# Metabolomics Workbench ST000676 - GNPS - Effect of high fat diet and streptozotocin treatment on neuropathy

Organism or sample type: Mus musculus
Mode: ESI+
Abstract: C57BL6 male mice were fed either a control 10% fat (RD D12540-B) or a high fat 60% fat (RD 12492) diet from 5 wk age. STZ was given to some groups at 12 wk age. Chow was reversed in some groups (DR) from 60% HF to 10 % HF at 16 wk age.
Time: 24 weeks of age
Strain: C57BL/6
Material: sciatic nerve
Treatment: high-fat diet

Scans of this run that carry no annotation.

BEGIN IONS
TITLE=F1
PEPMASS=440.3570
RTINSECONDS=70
88.1128 2
89.0616 4
119.0846 2
133.0858 5
177.1155 4
221.1446 2
283.1760 19
289.1619 2
423.3312 39
440.3537 100
END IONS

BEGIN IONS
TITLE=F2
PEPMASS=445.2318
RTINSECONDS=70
59.0622 19
119.0887 3
199.0814 4
341.0161 2
400.2580 12
401.1995 2
410.3141 2
428.2208 5
428.3076 9
445.2357 100
END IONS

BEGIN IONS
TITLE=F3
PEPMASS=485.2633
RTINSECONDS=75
59.0632 12
71.0620 22
88.1107 15
89.1100 6
221.1392 5
313.2718 12
384.2390 10
392.7488 15
397.2089 4
485.2655 100
END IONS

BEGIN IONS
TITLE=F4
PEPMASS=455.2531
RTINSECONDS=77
59.0626 26
119.0848 16
133.0648 4
279.1235 2
283.1693 3
283.1835 2
284.1761 3
395.1622 2
397.1917 3
455.2506 100
END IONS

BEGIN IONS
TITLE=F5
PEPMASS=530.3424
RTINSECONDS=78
59.0620 2
88.1116 31
103.0432 4
119.0842 2
330.2706 2
389.2680 31
415.2144 3
471.2331 2
528.6661 2
530.3397 100
END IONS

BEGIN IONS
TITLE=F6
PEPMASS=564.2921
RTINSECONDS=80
119.0869 15
133.0644 52
279.1210 23
367.1946 5
395.1828 7
413.1924 100
503.1870 41
521.1991 5
547.2670 58
564.2957 64
END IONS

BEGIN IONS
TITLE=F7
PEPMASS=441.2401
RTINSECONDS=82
59.0625 100
89.0615 26
119.0818 32
119.0927 17
133.0882 28
177.1134 19
340.2085 94
348.7277 67
380.9534 59
381.2244 22
END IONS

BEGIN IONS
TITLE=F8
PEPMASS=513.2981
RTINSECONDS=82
59.0631 10
327.1994 2
328.2072 3
451.7146 2
453.1562 36
454.2328 11
454.2650 2
496.2311 3
496.3820 3
513.2954 100
END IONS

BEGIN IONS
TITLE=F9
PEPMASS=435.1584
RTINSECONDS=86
59.0643 5
119.0858 3
120.0864 3
135.0773 4
157.0908 6
248.1744 2
317.1886 4
379.0995 2
418.2211 12
435.1609 100
END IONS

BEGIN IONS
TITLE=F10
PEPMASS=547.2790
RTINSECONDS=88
59.0626 8
119.0853 6
133.0880 1
184.0728 7
383.1437 2
404.2278 2
404.2419 1
425.1603 1
530.3747 12
547.2726 100
END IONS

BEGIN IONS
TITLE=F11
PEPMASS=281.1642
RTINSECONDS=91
121.0285 3
122.0311 3
123.0336 4
149.0224 53
150.0258 89
151.0278 100
205.0843 5
206.0887 9
207.0924 18
281.1683 23
END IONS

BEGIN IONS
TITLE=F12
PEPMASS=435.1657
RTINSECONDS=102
117.0118 4
147.0220 4
165.0330 11
183.0405 19
229.0050 38
375.1783 9
379.1028 5
417.3305 2
418.2248 4
435.1684 100
END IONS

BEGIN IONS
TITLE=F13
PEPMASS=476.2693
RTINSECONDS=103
225.0560 3
313.2697 11
415.2203 12
431.2091 29
433.2358 39
441.3295 2
459.2760 4
459.3030 2
474.7596 3
476.2711 100
END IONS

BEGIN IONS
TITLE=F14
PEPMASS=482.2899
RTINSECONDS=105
339.2882 13
340.2918 15
341.2815 100
END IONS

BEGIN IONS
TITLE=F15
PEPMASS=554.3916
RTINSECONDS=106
184.0731 10
457.2026 3
478.3288 6
496.3394 100
518.2557 2
554.3934 17
END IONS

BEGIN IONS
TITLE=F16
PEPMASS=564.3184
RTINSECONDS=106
88.1132 23
119.0867 2
133.0659 3
229.0022 2
279.1148 2
413.1919 8
435.1673 4
477.2133 5
547.2726 15
564.3210 100
END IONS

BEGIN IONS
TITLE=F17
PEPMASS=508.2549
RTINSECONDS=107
183.0416 4
229.0023 15
367.2845 100
379.1068 3
435.1691 33
491.2312 25
END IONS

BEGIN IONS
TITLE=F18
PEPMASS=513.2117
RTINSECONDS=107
250.9844 10
327.2054 4
328.2025 3
393.1788 3
457.1516 100
496.3924 6
513.2123 66
END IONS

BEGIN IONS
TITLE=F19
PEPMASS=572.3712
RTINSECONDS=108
104.1091 1
146.9873 1
184.0734 12
372.2273 1
513.2634 4
554.3519 3
554.3743 1
570.5307 1
572.3661 100
END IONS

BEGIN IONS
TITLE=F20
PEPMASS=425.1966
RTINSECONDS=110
89.0615 17
133.0853 25
134.0919 9
177.1105 6
195.1221 4
239.1484 100
240.1519 66
407.3346 10
408.3394 81
425.1985 41
END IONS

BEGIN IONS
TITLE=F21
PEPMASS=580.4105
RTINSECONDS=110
184.0732 10
301.1408 9
302.1437 9
504.3417 6
522.3548 100
539.1349 2
580.4065 17
END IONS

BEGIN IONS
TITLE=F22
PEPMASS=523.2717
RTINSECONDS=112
59.0627 6
86.0978 3
104.1080 22
105.1106 6
124.9997 4
184.0731 100
185.0760 27
340.2931 5
505.3470 59
521.6901 4
END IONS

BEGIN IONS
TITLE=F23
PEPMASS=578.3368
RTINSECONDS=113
88.1124 22
282.2813 7
300.2880 6
435.1684 8
457.1997 65
475.2089 3
517.1533 3
518.2519 67
533.2925 2
578.3326 100
END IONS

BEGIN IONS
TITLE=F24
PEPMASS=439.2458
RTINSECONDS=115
119.0875 3
133.0643 4
135.0793 10
207.1011 8
263.1279 8
267.2924 4
305.1773 3
319.1951 42
379.2180 8
439.2460 100
END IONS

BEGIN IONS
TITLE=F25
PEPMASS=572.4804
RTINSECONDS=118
89.0609 17
133.0862 31
134.0898 13
177.1127 16
178.1146 8
184.0727 11
371.2281 33
372.2296 88
373.2343 100
555.4358 31
END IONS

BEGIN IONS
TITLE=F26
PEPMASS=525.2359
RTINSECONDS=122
184.0728 2
284.3095 2
339.2920 3
340.2921 3
438.2903 4
457.2904 2
464.2092 4
516.3344 2
517.3660 3
525.2377 100
END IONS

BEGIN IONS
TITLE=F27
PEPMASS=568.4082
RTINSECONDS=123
104.1070 2
184.0728 10
492.3426 7
510.3548 100
568.4092 17
END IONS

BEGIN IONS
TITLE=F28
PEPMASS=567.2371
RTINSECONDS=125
59.0634 15
213.0541 1
509.3711 2
510.3376 2
526.2305 2
526.2451 2
567.2388 100
END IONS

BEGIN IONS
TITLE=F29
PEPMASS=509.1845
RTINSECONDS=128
223.0495 7
368.2902 11
379.0980 5
380.1069 4
397.0668 4
436.1790 3
448.2222 4
453.1232 17
492.2266 11
509.1831 100
END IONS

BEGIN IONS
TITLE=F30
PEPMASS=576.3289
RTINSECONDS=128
88.1138 11
119.0867 35
133.0662 8
235.1494 3
263.1281 16
307.1171 6
397.2021 17
411.1801 9
531.2735 87
576.3274 100
END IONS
